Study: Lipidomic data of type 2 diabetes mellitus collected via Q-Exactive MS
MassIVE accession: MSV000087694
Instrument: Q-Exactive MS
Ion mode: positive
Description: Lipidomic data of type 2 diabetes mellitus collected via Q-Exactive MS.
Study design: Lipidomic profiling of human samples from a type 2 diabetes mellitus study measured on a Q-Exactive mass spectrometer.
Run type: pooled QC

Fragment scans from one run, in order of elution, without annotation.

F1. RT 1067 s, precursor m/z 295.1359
59.0612=4 90.9771=8 92.0204=29 93.0703=5 116.9681=85 134.9783=4 195.0361=100 237.0829=56 277.2152=7

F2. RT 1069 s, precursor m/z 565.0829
116.9681=62 118.9837=5 195.0359=100 268.9495=7 310.9962=6 329.0068=11 371.0539=68

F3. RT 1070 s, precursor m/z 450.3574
59.0612=23 60.0816=100 71.0862=8 85.1018=4 149.0232=26 167.0335=5

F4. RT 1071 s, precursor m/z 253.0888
59.0612=100 108.9268=72 116.9681=53 126.9371=11 132.9629=17 168.9838=51 195.0360=43 211.0304=6

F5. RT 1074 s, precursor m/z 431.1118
116.9681=97 134.9783=7 195.0359=100 237.0826=68

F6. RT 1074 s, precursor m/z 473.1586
116.9681=92 134.9783=7 195.0358=100 237.0826=74 413.2649=5

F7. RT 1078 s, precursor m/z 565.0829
116.9681=55 195.0359=100 268.9496=7 310.9961=7 329.0068=11 371.0539=69

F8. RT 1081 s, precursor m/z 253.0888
59.0611=100 108.9268=66 116.9681=47 126.9372=12 132.9629=17 168.9837=49 195.0359=44 211.0307=5

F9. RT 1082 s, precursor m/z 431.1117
116.9681=100 134.9785=7 152.9891=4 195.0360=97 237.0826=72

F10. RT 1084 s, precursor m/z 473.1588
116.9681=81 134.9784=9 195.0359=100 237.0826=77 413.2644=5

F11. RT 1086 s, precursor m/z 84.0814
53.0030=22 55.0550=100 80.8740=4 84.0812=31

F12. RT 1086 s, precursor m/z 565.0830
116.9681=59 195.0359=100 268.9493=7 310.9963=6 329.0067=9 371.0538=68

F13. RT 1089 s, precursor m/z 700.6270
55.0187=51 73.0290=9 89.0060=52 115.0214=32 143.0160=100 161.0264=8 413.3078=47 414.3104=5 683.5992=13

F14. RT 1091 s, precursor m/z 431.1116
116.9681=88 134.9785=6 195.0359=100 237.0826=74

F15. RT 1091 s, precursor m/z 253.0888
59.0611=100 108.9267=72 116.9681=50 126.9371=14 132.9628=15 168.9838=53 195.0359=42 211.0309=6

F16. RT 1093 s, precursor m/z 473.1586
116.9682=93 134.9784=7 195.0360=100 237.0827=76 413.2647=4

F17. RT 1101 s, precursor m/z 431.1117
116.9681=92 134.9786=6 195.0359=100 237.0826=78

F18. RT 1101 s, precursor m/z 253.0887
59.0612=100 108.9268=73 116.9681=50 126.9370=13 132.9629=15 168.9838=50 195.0360=44 211.0306=6

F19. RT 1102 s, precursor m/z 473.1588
116.9681=100 134.9785=7 195.0359=95 237.0825=82

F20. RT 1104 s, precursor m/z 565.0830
116.9681=64 195.0359=100 268.9493=7 310.9966=6 329.0068=10 371.0538=71

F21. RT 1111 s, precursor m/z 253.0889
59.0612=100 108.9268=73 116.9681=48 126.9371=14 132.9628=18 168.9838=53 195.0360=43 211.0307=7

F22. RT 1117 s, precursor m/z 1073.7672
217.0178=32 879.7401=100 880.7422=21

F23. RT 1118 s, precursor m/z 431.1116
116.9682=91 134.9785=6 195.0360=100 237.0827=76

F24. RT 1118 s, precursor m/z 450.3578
57.0707=5 59.0612=28 60.0816=100 71.0862=10 149.0233=24

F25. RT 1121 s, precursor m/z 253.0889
59.0612=100 108.9268=84 116.9681=51 126.9372=15 132.9629=21 150.9734=5 168.9838=69 195.0360=43 211.0310=9

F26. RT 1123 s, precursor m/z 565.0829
116.9681=62 118.9837=4 195.0359=100 268.9492=7 310.9963=5 329.0067=9 371.0539=66

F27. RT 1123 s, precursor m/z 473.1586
116.9681=98 134.9787=6 195.0360=100 237.0826=75 238.0852=5 413.2659=4

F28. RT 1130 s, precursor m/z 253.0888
59.0612=100 108.9268=71 116.9682=51 126.9371=10 132.9629=17 150.9554=4 168.9838=50 195.0360=45 211.0310=6

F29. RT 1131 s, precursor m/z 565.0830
116.9680=66 118.9837=5 195.0358=100 268.9493=7 310.9962=6 329.0067=9 371.0536=63

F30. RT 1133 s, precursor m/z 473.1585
92.0217=5 116.9681=88 134.9785=9 195.0360=100 237.0827=79
